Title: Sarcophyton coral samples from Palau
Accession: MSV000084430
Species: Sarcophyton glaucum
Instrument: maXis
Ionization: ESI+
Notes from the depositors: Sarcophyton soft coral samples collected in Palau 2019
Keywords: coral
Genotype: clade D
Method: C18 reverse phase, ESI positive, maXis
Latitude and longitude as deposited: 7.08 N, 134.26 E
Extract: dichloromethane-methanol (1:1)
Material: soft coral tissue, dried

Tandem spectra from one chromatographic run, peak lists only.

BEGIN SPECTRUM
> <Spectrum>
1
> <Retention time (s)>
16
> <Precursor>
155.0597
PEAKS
68.018 <4>
95.032 <20>
96.036 <1>
109.049 <100>
110.057 <61>
111.063 <7>
137.048 <12>
138.051 <1>
155.060 <42>
END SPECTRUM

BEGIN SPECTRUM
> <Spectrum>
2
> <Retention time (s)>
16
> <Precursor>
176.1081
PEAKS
70.032 <2>
71.018 <2>
72.051 <2>
75.013 <4>
79.024 <3>
82.036 <15>
83.043 <32>
84.048 <5>
84.999 <22>
87.036 <2>
88.995 <3>
92.020 <2>
93.031 <6>
98.031 <3>
98.069 <42>
99.071 <3>
102.062 <2>
110.033 <3>
114.065 <34>
116.082 <2>
117.031 <5>
125.021 <5>
126.030 <4>
127.037 <12>
128.040 <3>
128.083 <15>
129.084 <3>
132.058 <3>
132.079 <2>
137.022 <3>
142.063 <16>
142.099 <3>
143.064 <2>
174.000 <9>
174.092 <100>
176.109 <35>
END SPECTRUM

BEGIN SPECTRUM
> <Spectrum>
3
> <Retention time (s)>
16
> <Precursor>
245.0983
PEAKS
100.084 <6>
104.079 <4>
110.033 <5>
118.097 <8>
123.042 <3>
136.039 <5>
137.047 <33>
138.032 <6>
138.054 <7>
139.037 <3>
141.031 <2>
149.048 <3>
150.056 <15>
151.064 <10>
153.044 <4>
155.060 <11>
163.066 <6>
166.055 <5>
167.059 <2>
168.068 <8>
169.054 <4>
181.078 <3>
182.055 <2>
183.058 <8>
184.065 <24>
185.073 <5>
186.081 <100>
187.084 <7>
194.051 <3>
197.075 <4>
198.061 <10>
199.056 <3>
199.090 <7>
209.075 <12>
230.073 <29>
245.099 <42>
END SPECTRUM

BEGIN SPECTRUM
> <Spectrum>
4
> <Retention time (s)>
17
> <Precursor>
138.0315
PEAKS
65.007 <5>
66.014 <1>
77.010 <1>
78.004 <11>
79.011 <8>
80.018 <2>
91.024 <1>
92.021 <46>
93.028 <18>
94.013 <1>
94.037 <60>
95.039 <5>
96.017 <7>
97.022 <1>
110.009 <5>
110.034 <12>
111.034 <1>
119.010 <3>
120.020 <1>
125.022 <4>
136.016 <3>
138.031 <100>
END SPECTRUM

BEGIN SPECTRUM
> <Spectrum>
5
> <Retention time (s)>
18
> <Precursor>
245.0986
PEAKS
85.000 <9>
96.053 <4>
110.034 <7>
111.038 <4>
122.034 <5>
129.046 <9>
130.041 <8>
137.048 <30>
138.032 <4>
138.053 <6>
143.049 <4>
144.057 <28>
150.055 <19>
151.061 <9>
153.047 <10>
155.061 <8>
156.059 <12>
157.054 <6>
163.067 <6>
166.053 <5>
167.062 <4>
169.055 <6>
183.056 <7>
184.065 <27>
185.070 <6>
186.080 <100>
187.084 <9>
198.059 <5>
199.056 <7>
199.089 <7>
209.074 <11>
212.150 <19>
214.165 <17>
227.090 <4>
230.074 <30>
245.099 <45>
END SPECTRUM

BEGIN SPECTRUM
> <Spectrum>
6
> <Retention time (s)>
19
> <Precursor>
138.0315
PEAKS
65.007 <5>
78.003 <14>
79.012 <11>
79.990 <1>
80.019 <3>
92.021 <35>
93.028 <18>
94.037 <56>
95.040 <8>
96.017 <6>
110.033 <13>
119.009 <3>
120.019 <2>
125.025 <3>
136.017 <3>
138.032 <100>
END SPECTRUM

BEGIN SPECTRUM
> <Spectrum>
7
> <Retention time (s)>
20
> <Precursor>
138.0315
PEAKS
65.005 <4>
66.001 <2>
77.007 <2>
78.003 <12>
79.011 <9>
80.019 <3>
92.021 <35>
93.029 <17>
94.036 <52>
95.041 <4>
96.017 <7>
97.019 <2>
105.019 <2>
106.983 <1>
110.034 <14>
120.017 <2>
121.061 <2>
125.021 <2>
136.014 <2>
138.031 <100>
END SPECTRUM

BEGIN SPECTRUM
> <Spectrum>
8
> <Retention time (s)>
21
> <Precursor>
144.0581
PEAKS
65.006 <4>
77.008 <8>
91.024 <14>
103.027 <10>
103.983 <4>
115.028 <31>
117.032 <24>
118.042 <5>
123.989 <10>
128.027 <28>
129.034 <4>
141.042 <4>
142.041 <7>
144.058 <100>
END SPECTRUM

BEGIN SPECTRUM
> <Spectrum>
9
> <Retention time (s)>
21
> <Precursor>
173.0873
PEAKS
84.931 <2>
87.982 <1>
90.875 <3>
91.025 <2>
102.064 <1>
103.983 <2>
105.043 <2>
114.065 <3>
115.027 <4>
117.035 <2>
121.994 <1>
127.036 <2>
128.026 <3>
129.048 <1>
130.040 <6>
143.050 <15>
144.058 <100>
145.061 <9>
154.045 <2>
155.038 <3>
158.062 <4>
173.084 <1>
END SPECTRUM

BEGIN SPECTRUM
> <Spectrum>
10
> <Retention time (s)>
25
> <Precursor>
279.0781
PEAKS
65.007 <4>
81.017 <1>
92.021 <32>
93.027 <3>
95.032 <5>
96.038 <1>
107.032 <2>
108.018 <61>
109.021 <4>
110.033 <3>
122.046 <8>
123.054 <4>
124.062 <100>
125.047 <4>
125.065 <6>
155.989 <48>
156.992 <3>
157.985 <2>
186.014 <34>
187.017 <3>
188.014 <1>
196.071 <1>
198.074 <1>
204.026 <50>
205.029 <3>
206.022 <2>
213.095 <20>
214.098 <3>
279.078 <11>
END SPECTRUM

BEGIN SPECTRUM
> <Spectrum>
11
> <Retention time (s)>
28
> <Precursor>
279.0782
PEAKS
65.005 <3>
68.016 <2>
84.931 <4>
92.021 <41>
93.031 <3>
94.035 <2>
95.032 <5>
105.041 <3>
108.018 <84>
109.076 <2>
110.035 <2>
120.032 <2>
122.046 <11>
123.054 <4>
124.062 <100>
125.044 <2>
125.066 <9>
130.053 <2>
141.045 <3>
155.990 <41>
156.995 <5>
157.078 <2>
157.986 <2>
159.059 <2>
159.096 <2>
185.051 <2>
186.014 <41>
187.017 <2>
188.010 <2>
204.026 <51>
205.027 <3>
206.021 <3>
213.097 <24>
214.095 <3>
215.110 <2>
279.079 <8>
END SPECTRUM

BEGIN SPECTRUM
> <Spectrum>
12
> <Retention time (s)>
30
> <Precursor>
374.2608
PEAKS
91.026 <7>
105.044 <9>
107.058 <8>
119.061 <10>
121.076 <7>
125.072 <7>
129.045 <7>
133.040 <8>
133.075 <13>
141.045 <10>
143.061 <11>
145.079 <8>
147.094 <8>
156.069 <7>
157.082 <7>
161.081 <9>
163.053 <8>
171.096 <6>
173.078 <11>
174.079 <6>
175.055 <13>
175.092 <17>
179.057 <7>
183.097 <12>
189.071 <11>
191.087 <7>
195.096 <9>
197.112 <7>
199.091 <6>
201.115 <7>
203.087 <12>
227.089 <6>
317.158 <7>
359.173 <7>
372.232 <12>
374.261 <100>
END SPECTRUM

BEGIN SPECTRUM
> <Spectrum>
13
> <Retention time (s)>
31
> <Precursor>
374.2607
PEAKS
58.032 <5>
81.041 <8>
93.041 <7>
95.057 <5>
105.044 <5>
107.057 <5>
117.045 <6>
119.059 <7>
121.040 <5>
133.078 <6>
143.062 <9>
145.076 <5>
149.077 <5>
151.055 <5>
157.081 <8>
159.096 <8>
161.076 <7>
163.054 <9>
169.081 <8>
171.096 <5>
173.074 <11>
175.055 <5>
183.099 <8>
186.085 <5>
189.072 <9>
191.084 <7>
193.083 <6>
199.095 <6>
203.085 <8>
223.097 <7>
311.186 <5>
329.205 <7>
356.251 <13>
357.247 <5>
359.179 <5>
374.261 <100>
END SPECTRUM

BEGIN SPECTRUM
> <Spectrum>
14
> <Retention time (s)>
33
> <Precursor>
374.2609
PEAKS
91.025 <9>
93.040 <11>
97.039 <8>
105.042 <9>
107.059 <9>
117.044 <10>
119.061 <18>
123.056 <17>
131.061 <9>
135.061 <9>
137.073 <11>
142.056 <12>
143.063 <23>
145.079 <9>
147.057 <14>
147.093 <8>
153.068 <12>
155.062 <8>
157.081 <12>
159.058 <13>
159.094 <20>
161.072 <11>
165.073 <8>
171.098 <8>
173.076 <24>
175.056 <10>
175.091 <8>
189.069 <7>
209.077 <10>
211.091 <10>
311.188 <12>
317.132 <8>
329.202 <7>
356.244 <17>
372.171 <8>
374.262 <100>
END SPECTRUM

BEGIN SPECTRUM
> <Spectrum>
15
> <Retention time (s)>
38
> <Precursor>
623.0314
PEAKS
269.925 <4>
289.932 <7>
290.915 <4>
331.945 <10>
333.938 <4>
351.953 <8>
353.948 <5>
393.965 <22>
413.970 <15>
415.964 <12>
455.982 <17>
457.979 <7>
475.990 <19>
477.985 <38>
540.004 <89>
541.006 <11>
558.016 <26>
623.032 <100>
END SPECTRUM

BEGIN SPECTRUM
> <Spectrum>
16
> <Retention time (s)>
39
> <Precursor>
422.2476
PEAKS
105.045 <4>
107.058 <6>
119.059 <3>
121.078 <3>
123.058 <4>
133.077 <5>
135.058 <4>
145.078 <3>
147.092 <4>
149.074 <3>
151.053 <6>
164.121 <5>
169.066 <3>
171.097 <4>
175.056 <4>
175.095 <4>
192.083 <8>
193.090 <3>
205.098 <3>
206.096 <5>
207.108 <9>
220.119 <5>
232.117 <6>
330.234 <3>
358.228 <30>
359.230 <7>
361.217 <6>
374.226 <7>
375.223 <3>
376.240 <100>
377.244 <19>
378.254 <6>
387.169 <3>
389.183 <7>
420.229 <4>
422.245 <8>
END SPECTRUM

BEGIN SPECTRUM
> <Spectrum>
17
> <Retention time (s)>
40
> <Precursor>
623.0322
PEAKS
269.924 <4>
287.938 <4>
289.932 <5>
290.915 <4>
331.944 <11>
351.951 <8>
353.947 <5>
373.957 <4>
393.963 <20>
395.960 <4>
413.971 <13>
415.967 <11>
455.983 <18>
457.979 <5>
475.990 <19>
477.985 <34>
540.004 <83>
541.004 <10>
558.015 <28>
623.032 <100>
END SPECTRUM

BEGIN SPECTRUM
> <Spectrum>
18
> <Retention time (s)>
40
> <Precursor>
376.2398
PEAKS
93.039 <20>
95.021 <19>
105.043 <21>
107.058 <13>
119.060 <19>
121.040 <14>
121.077 <21>
131.061 <17>
133.078 <36>
135.057 <28>
143.061 <26>
145.080 <23>
147.058 <22>
149.037 <13>
157.077 <13>
159.059 <13>
161.075 <24>
163.053 <16>
169.081 <14>
171.095 <27>
173.074 <21>
175.089 <16>
177.072 <14>
183.097 <25>
185.075 <19>
187.094 <18>
189.073 <21>
201.071 <13>
209.114 <22>
211.095 <13>
295.155 <13>
317.126 <14>
358.234 <23>
374.194 <18>
374.221 <19>
376.240 <100>
END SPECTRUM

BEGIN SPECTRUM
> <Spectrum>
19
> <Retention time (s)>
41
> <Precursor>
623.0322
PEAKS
269.922 <4>
289.930 <7>
291.925 <4>
331.944 <14>
351.951 <8>
353.946 <5>
373.955 <4>
393.963 <20>
413.970 <12>
415.966 <12>
455.981 <19>
457.977 <6>
475.990 <22>
477.985 <38>
540.004 <95>
541.005 <9>
558.015 <32>
623.031 <100>
END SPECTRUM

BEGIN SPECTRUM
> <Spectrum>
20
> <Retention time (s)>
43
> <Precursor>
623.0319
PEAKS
269.924 <5>
289.931 <6>
329.948 <4>
331.944 <12>
333.939 <4>
351.951 <8>
353.946 <6>
393.963 <22>
395.958 <4>
413.971 <12>
415.966 <12>
455.982 <18>
457.980 <7>
475.989 <22>
477.986 <35>
478.982 <4>
540.004 <93>
541.005 <11>
558.014 <30>
559.019 <4>
623.031 <100>
END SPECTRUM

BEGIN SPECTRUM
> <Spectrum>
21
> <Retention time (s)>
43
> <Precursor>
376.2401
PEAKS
95.058 <11>
105.043 <12>
107.059 <12>
109.038 <12>
119.061 <15>
121.076 <11>
123.055 <11>
131.062 <17>
133.076 <15>
135.058 <15>
143.062 <16>
145.078 <21>
151.053 <12>
151.089 <16>
155.063 <12>
157.079 <15>
159.096 <12>
161.073 <20>
163.056 <14>
169.078 <16>
171.096 <16>
173.076 <20>
175.056 <14>
177.072 <11>
183.096 <13>
197.114 <15>
209.115 <19>
211.093 <11>
225.111 <11>
227.094 <13>
227.126 <14>
267.163 <11>
295.156 <13>
358.231 <13>
374.188 <14>
376.239 <100>
END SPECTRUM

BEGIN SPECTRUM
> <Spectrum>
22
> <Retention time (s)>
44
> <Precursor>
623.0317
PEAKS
269.925 <4>
289.931 <5>
291.927 <4>
331.944 <11>
333.939 <4>
351.952 <8>
353.948 <5>
393.964 <19>
413.971 <10>
415.968 <12>
455.982 <16>
457.976 <4>
475.988 <19>
477.985 <33>
540.004 <87>
541.005 <10>
558.016 <27>
559.016 <4>
623.033 <100>
END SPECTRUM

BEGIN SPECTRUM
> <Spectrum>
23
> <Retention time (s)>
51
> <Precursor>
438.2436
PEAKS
107.058 <2>
124.087 <1>
138.068 <2>
149.037 <1>
151.088 <2>
164.087 <3>
175.094 <2>
189.076 <1>
192.082 <6>
206.100 <5>
207.107 <13>
208.106 <2>
220.115 <1>
221.122 <2>
232.125 <1>
261.126 <2>
264.144 <3>
276.147 <100>
277.149 <17>
278.153 <3>
290.160 <1>
345.157 <1>
345.181 <1>
346.228 <8>
347.231 <3>
348.210 <3>
358.228 <10>
359.229 <2>
360.208 <20>
361.213 <4>
374.222 <2>
375.233 <2>
392.232 <5>
393.241 <1>
405.183 <2>
436.269 <2>
END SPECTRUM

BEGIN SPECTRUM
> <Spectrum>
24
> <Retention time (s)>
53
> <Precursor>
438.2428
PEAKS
91.026 <4>
95.058 <5>
109.037 <5>
131.060 <4>
135.057 <4>
145.075 <4>
149.070 <4>
159.097 <7>
161.078 <4>
163.087 <5>
165.069 <4>
169.077 <4>
176.095 <4>
177.025 <4>
192.083 <9>
205.094 <4>
206.102 <4>
207.109 <16>
235.080 <4>
261.122 <5>
276.147 <100>
277.149 <14>
284.175 <11>
346.230 <10>
358.231 <8>
359.241 <5>
360.209 <22>
361.213 <7>
374.227 <11>
375.210 <5>
392.242 <10>
393.236 <4>
404.228 <5>
419.190 <5>
435.232 <4>
436.195 <6>
END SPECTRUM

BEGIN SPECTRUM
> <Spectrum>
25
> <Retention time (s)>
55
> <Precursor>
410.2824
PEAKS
93.041 <17>
95.022 <9>
95.059 <12>
105.042 <9>
107.058 <17>
109.040 <11>
119.059 <35>
121.039 <12>
123.056 <9>
131.060 <16>
135.057 <13>
143.063 <8>
145.077 <12>
149.037 <13>
151.092 <9>
157.080 <17>
159.094 <15>
161.074 <20>
169.080 <15>
171.095 <15>
173.077 <9>
221.117 <9>
225.064 <9>
253.143 <8>
293.124 <9>
315.145 <10>
335.174 <9>
354.237 <13>
390.213 <100>
391.208 <18>
392.209 <30>
393.203 <10>
407.190 <12>
408.210 <15>
408.262 <43>
410.285 <28>
END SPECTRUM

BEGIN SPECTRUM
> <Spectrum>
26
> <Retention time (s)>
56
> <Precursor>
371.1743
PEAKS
93.042 <4>
97.039 <4>
119.059 <5>
120.955 <4>
121.076 <6>
125.074 <5>
131.062 <5>
135.055 <5>
141.046 <4>
145.078 <5>
147.092 <6>
149.075 <4>
151.055 <4>
159.014 <4>
159.097 <5>
161.074 <5>
161.110 <4>
164.032 <4>
171.095 <9>
173.078 <5>
173.111 <5>
175.059 <4>
185.110 <4>
197.110 <5>
271.161 <4>
297.981 <5>
328.245 <4>
353.163 <7>
369.161 <9>
369.201 <11>
371.174 <100>
END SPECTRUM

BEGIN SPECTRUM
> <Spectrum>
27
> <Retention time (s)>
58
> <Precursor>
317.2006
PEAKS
81.040 <21>
91.025 <36>
93.042 <57>
95.056 <22>
105.043 <61>
107.060 <59>
109.039 <21>
119.060 <100>
121.075 <28>
131.061 <60>
133.077 <78>
135.057 <43>
137.073 <26>
143.063 <56>
145.078 <97>
147.095 <50>
149.074 <34>
157.079 <70>
159.058 <26>
159.095 <58>
161.074 <50>
161.112 <29>
163.091 <23>
169.082 <44>
171.096 <53>
173.112 <48>
175.094 <39>
177.072 <33>
183.096 <30>
185.077 <23>
185.114 <34>
187.092 <26>
191.085 <23>
197.114 <26>
211.131 <23>
225.149 <28>
END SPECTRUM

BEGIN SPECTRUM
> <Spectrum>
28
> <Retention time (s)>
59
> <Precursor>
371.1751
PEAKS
58.929 <10>
117.044 <5>
119.064 <5>
120.061 <7>
132.069 <7>
135.057 <13>
141.043 <5>
144.068 <6>
151.050 <6>
161.077 <5>
183.067 <5>
183.098 <5>
185.107 <6>
188.103 <8>
193.064 <6>
209.108 <5>
217.099 <5>
225.110 <5>
247.913 <6>
289.130 <5>
306.983 <5>
331.942 <7>
343.188 <7>
353.163 <5>
355.171 <9>
369.163 <11>
369.197 <16>
371.174 <100>
END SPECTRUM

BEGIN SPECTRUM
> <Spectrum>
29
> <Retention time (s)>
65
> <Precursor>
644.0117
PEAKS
121.075 <4>
325.202 <100>
326.207 <31>
327.218 <37>
328.226 <6>
329.165 <4>
337.166 <4>
337.257 <4>
339.151 <5>
339.180 <13>
340.186 <6>
341.202 <46>
342.202 <14>
343.222 <4>
344.224 <5>
358.200 <4>
373.156 <4>
387.176 <7>
388.188 <4>
601.978 <4>
602.020 <12>
644.011 <19>
END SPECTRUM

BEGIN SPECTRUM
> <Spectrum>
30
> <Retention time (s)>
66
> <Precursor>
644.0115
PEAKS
187.094 <5>
279.116 <4>
291.142 <6>
325.203 <100>
326.211 <20>
327.219 <32>
328.219 <11>
329.125 <6>
329.187 <4>
339.184 <28>
340.191 <4>
341.197 <30>
342.172 <5>
342.201 <11>
343.182 <10>
368.089 <4>
421.138 <4>
440.113 <4>
568.133 <4>
602.027 <13>
622.030 <5>
644.008 <25>
END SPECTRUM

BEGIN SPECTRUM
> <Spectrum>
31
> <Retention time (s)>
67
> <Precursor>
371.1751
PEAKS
93.041 <9>
100.944 <8>
121.080 <9>
125.067 <7>
131.026 <8>
131.058 <8>
143.061 <8>
147.060 <7>
149.073 <15>
153.067 <10>
157.081 <17>
160.096 <8>
161.075 <12>
161.110 <10>
163.052 <15>
171.096 <13>
185.112 <7>
191.086 <7>
196.106 <8>
217.023 <8>
225.152 <8>
229.110 <8>
253.130 <8>
272.978 <7>
287.937 <7>
297.144 <7>
297.978 <11>
315.144 <13>
317.134 <8>
353.155 <9>
369.158 <44>
369.194 <25>
371.176 <100>
END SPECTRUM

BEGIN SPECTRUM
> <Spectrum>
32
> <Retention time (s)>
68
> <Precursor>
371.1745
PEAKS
107.057 <7>
109.075 <7>
119.062 <10>
121.073 <9>
129.043 <8>
131.063 <7>
133.076 <8>
147.062 <8>
147.096 <7>
159.094 <8>
161.071 <7>
161.109 <9>
168.062 <7>
170.069 <7>
173.112 <12>
175.051 <11>
205.107 <9>
211.093 <7>
213.144 <9>
247.923 <7>
297.978 <10>
313.931 <8>
315.141 <9>
327.180 <8>
331.950 <10>
342.160 <7>
355.191 <7>
369.158 <35>
371.174 <100>
END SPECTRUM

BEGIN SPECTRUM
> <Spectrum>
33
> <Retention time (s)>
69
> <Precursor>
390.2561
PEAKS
84.929 <16>
105.042 <36>
119.060 <17>
121.039 <23>
131.062 <27>
133.078 <22>
135.056 <18>
137.035 <19>
143.063 <20>
145.078 <35>
149.037 <28>
149.073 <20>
159.096 <27>
161.075 <29>
163.055 <23>
165.069 <16>
169.083 <17>
173.074 <16>
175.055 <30>
177.072 <24>
201.077 <17>
201.107 <23>
313.133 <16>
314.133 <21>
317.161 <17>
327.148 <17>
341.165 <35>
343.147 <52>
344.150 <19>
345.197 <17>
357.161 <24>
371.175 <25>
388.173 <25>
388.243 <17>
388.271 <19>
390.255 <100>
END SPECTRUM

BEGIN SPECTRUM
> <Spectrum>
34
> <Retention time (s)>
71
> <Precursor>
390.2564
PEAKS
58.035 <34>
93.042 <28>
95.020 <32>
119.059 <43>
121.076 <32>
131.060 <38>
133.078 <33>
145.077 <33>
147.056 <24>
147.093 <26>
149.075 <27>
159.059 <33>
159.096 <47>
161.074 <37>
163.054 <45>
165.070 <53>
171.096 <40>
177.072 <40>
179.047 <24>
181.082 <22>
187.094 <27>
191.053 <22>
203.089 <22>
299.145 <31>
313.129 <22>
331.182 <25>
341.162 <38>
342.174 <30>
343.141 <43>
343.183 <22>
371.173 <48>
372.180 <49>
373.190 <33>
388.173 <44>
388.241 <28>
390.255 <100>
END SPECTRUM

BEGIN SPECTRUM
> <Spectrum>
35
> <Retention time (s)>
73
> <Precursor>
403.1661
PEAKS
105.043 <5>
117.047 <4>
119.062 <10>
131.060 <5>
147.059 <5>
157.078 <4>
159.058 <5>
163.053 <4>
177.071 <6>
179.047 <4>
183.101 <7>
185.114 <5>
187.092 <4>
205.008 <4>
206.099 <4>
257.071 <5>
329.130 <5>
329.161 <4>
341.163 <4>
343.140 <6>
353.170 <4>
355.136 <4>
357.152 <7>
358.230 <56>
359.136 <5>
359.176 <5>
359.231 <20>
360.242 <7>
369.158 <100>
370.164 <17>
371.141 <4>
371.169 <7>
373.153 <5>
401.151 <7>
401.186 <10>
403.165 <24>
END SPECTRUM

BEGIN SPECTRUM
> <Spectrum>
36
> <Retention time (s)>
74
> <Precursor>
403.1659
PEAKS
95.059 <4>
105.043 <5>
109.037 <5>
115.932 <4>
117.044 <4>
119.059 <5>
133.075 <5>
143.061 <7>
145.079 <9>
147.060 <5>
147.098 <4>
149.074 <4>
157.081 <6>
159.094 <4>
161.075 <4>
177.069 <4>
183.097 <5>
191.089 <4>
205.100 <5>
257.063 <7>
273.105 <4>
289.090 <4>
329.126 <10>
341.118 <4>
355.146 <5>
357.155 <5>
358.228 <33>
359.175 <4>
359.234 <6>
369.159 <100>
370.163 <20>
371.145 <6>
371.173 <7>
373.189 <4>
401.181 <5>
403.168 <14>
END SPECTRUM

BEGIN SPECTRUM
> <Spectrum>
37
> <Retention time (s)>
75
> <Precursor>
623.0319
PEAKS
289.931 <5>
291.927 <5>
331.944 <11>
351.951 <8>
353.946 <4>
373.957 <4>
393.963 <18>
413.971 <12>
415.968 <12>
455.981 <16>
457.977 <6>
475.990 <20>
477.985 <32>
478.984 <4>
540.004 <86>
541.008 <9>
558.014 <28>
559.018 <4>
623.032 <100>
END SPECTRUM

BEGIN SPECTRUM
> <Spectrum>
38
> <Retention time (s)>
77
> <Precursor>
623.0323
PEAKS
289.931 <5>
331.944 <8>
351.951 <8>
393.964 <18>
413.971 <11>
415.967 <11>
455.982 <18>
457.979 <5>
475.990 <20>
477.985 <34>
540.004 <89>
541.007 <10>
558.015 <28>
623.032 <100>
END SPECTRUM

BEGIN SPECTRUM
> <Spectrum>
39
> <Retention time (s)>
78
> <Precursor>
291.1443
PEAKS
81.039 <4>
95.057 <5>
105.044 <4>
107.058 <14>
119.060 <10>
121.076 <4>
123.095 <4>
133.074 <4>
135.093 <5>
143.062 <4>
145.078 <10>
147.055 <4>
151.053 <5>
157.079 <4>
159.097 <5>
169.080 <4>
177.106 <10>
186.118 <4>
187.090 <5>
201.004 <4>
257.138 <4>
262.923 <4>
273.136 <8>
289.116 <6>
291.145 <100>
END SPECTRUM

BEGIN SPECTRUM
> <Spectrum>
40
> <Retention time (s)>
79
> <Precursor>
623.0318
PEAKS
269.925 <4>
287.935 <4>
289.931 <7>
331.944 <10>
333.940 <4>
351.951 <7>
353.947 <5>
393.964 <18>
395.962 <4>
413.970 <13>
415.966 <12>
455.983 <19>
457.980 <6>
475.988 <19>
477.985 <34>
478.983 <4>
540.004 <93>
541.007 <11>
558.015 <28>
623.032 <100>
END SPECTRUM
